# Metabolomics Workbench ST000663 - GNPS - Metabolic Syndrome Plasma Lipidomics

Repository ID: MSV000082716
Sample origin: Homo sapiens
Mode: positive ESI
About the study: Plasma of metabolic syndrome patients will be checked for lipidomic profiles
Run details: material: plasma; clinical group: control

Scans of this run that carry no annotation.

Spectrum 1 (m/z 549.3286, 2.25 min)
532.2769 (999), 119.0856 (339), 120.0887 (124), 398.2029 (89), 263.1277 (79), 133.0644 (75), 264.1309 (62), 412.1834 (54), 531.2724 (45), 397.1983 (41)

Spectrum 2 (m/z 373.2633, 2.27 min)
295.1964 (999), 313.2066 (428), 355.2140 (147), 331.2071 (122), 332.2672 (115), 69.0719 (66), 315.1714 (63), 245.2282 (62), 356.1802 (60), 355.2268 (60)

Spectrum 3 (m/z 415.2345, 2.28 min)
295.1954 (999), 313.2046 (487), 355.2108 (148), 373.2245 (108), 355.2316 (88), 415.2303 (66), 294.2495 (48)

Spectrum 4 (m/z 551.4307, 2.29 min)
534.2920 (999), 295.1967 (493), 551.4312 (327), 119.0849 (311), 238.1677 (251), 313.2073 (223), 120.0885 (159), 237.1636 (152), 414.2015 (121), 449.1570 (85)

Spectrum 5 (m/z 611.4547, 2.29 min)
295.1951 (999), 551.4335 (997), 313.2074 (501), 576.4706 (403), 594.4792 (245), 558.4612 (204), 569.4548 (175), 524.3741 (135), 280.2372 (132), 279.2325 (125)

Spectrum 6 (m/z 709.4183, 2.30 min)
649.4020 (999), 709.4272 (219), 649.4950 (117), 393.2473 (95), 651.4376 (92), 453.1886 (90), 511.2710 (83), 393.1430 (73), 471.2014 (60), 319.1907 (49)

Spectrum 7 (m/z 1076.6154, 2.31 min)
546.3586 (999), 1076.6157 (294), 819.5509 (270), 1040.6724 (232), 820.5781 (169), 820.5365 (151), 487.2818 (63), 690.9343 (63), 1038.7246 (62), 820.0526 (55)

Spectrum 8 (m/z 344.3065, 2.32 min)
327.0785 (999), 344.3099 (665), 268.3032 (204), 327.2785 (132), 215.0257 (113), 327.2070 (95), 251.0455 (91), 233.0360 (81), 153.0717 (62), 152.0599 (56)

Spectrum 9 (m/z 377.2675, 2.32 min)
377.2661 (999), 256.9643 (617), 274.9796 (159), 196.9159 (45), 321.0316 (29), 274.9600 (26)

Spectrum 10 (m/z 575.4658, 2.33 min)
575.4714 (999), 557.4538 (403), 411.1770 (299), 453.1871 (203), 539.4427 (137), 473.1743 (115), 429.1821 (100), 403.3610 (94), 515.3328 (89), 521.4271 (83)

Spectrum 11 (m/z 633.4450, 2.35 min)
633.4360 (999), 453.1841 (184), 562.3271 (158), 513.2161 (100), 524.3768 (46), 299.1425 (38), 307.0219 (35), 281.2452 (33), 513.3134 (30), 102.1294 (27)

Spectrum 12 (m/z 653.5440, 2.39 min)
653.5438 (999), 59.0636 (183), 524.3700 (161), 184.0757 (78), 546.3481 (70), 633.4335 (60), 636.3015 (43), 123.0907 (43), 556.4351 (32), 636.2772 (30)

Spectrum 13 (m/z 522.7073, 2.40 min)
184.0740 (999), 504.3473 (657), 104.1083 (116), 505.4104 (98), 339.2906 (53), 328.3320 (52)

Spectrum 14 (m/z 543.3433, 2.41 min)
543.3456 (999), 506.3598 (152), 104.1080 (90), 513.8115 (64), 341.3051 (56), 506.2957 (34), 459.2168 (30), 184.0735 (28), 503.2426 (25), 162.9468 (23)

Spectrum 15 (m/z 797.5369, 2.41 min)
797.5370 (999), 546.3519 (566), 524.3723 (413), 525.3733 (183), 547.3581 (181), 487.2804 (118), 506.3639 (73), 184.0725 (59), 104.1079 (57), 507.3679 (28)

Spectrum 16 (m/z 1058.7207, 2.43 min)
1058.7212 (999), 1047.7361 (100), 524.3721 (93), 525.3683 (37), 526.3759 (24), 546.3497 (15), 797.0348 (10), 506.3612 (8), 104.1086 (7), 546.3646 (7)

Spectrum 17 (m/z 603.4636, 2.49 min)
321.2101 (999), 603.4647 (894), 339.2202 (380)

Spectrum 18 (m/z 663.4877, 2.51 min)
603.4630 (999), 321.2098 (937), 339.2217 (315), 381.2327 (88)

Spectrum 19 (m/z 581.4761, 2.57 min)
581.4760 (999), 525.1795 (463), 337.0233 (231), 393.0909 (119), 469.1201 (110), 563.4613 (94), 521.2686 (75), 285.2495 (64), 460.2223 (53), 546.4502 (34)

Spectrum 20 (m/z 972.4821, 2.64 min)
637.3054 (999), 654.3317 (254), 972.4832 (170), 581.2429 (159)

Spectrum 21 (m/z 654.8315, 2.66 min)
637.3045 (999), 581.2426 (893), 525.1803 (281), 337.0242 (102), 393.0868 (95), 638.3124 (69), 469.1185 (60)

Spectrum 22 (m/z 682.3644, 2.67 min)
682.3633 (999), 637.3034 (254), 581.2422 (150), 525.1794 (50), 393.0844 (13)

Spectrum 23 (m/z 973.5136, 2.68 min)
637.3057 (999), 638.3098 (742), 654.3333 (240), 581.2430 (195), 655.3345 (181), 639.3115 (176), 582.2473 (111), 656.3391 (46)

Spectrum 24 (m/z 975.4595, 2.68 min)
637.3047 (999), 659.2860 (758), 975.4626 (494), 638.3082 (484), 660.2936 (246), 581.2438 (196), 654.3337 (176), 639.3079 (111), 582.2452 (72), 640.3104 (70)

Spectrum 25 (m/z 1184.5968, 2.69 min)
531.2742 (999), 1184.5991 (430), 548.3002 (141), 637.3045 (52), 397.2021 (51)

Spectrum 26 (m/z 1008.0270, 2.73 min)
637.3082 (999), 724.4113 (663), 638.3079 (445), 725.4149 (325), 654.3318 (229), 1008.0247 (142), 581.2430 (133), 655.3357 (125), 88.1132 (67), 582.2480 (55)

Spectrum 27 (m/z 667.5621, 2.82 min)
337.2927 (999), 667.5689 (205), 555.2514 (47)

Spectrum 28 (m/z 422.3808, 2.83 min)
319.2888 (999), 405.3588 (615), 422.3761 (286), 151.0941 (239), 133.0842 (101), 89.0612 (86), 319.3119 (63), 107.0723 (49), 387.2942 (46)

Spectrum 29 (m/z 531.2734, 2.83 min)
531.2738 (999), 119.0856 (672), 263.1281 (119), 133.0648 (108), 397.2005 (95), 411.1805 (61), 307.1145 (45), 235.1483 (35)

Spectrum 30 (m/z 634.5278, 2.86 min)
531.2784 (999), 119.0831 (400), 184.0743 (399), 617.4607 (385), 532.2747 (286), 634.5309 (260), 59.0671 (226), 580.4245 (224), 102.1251 (219), 103.1419 (189)
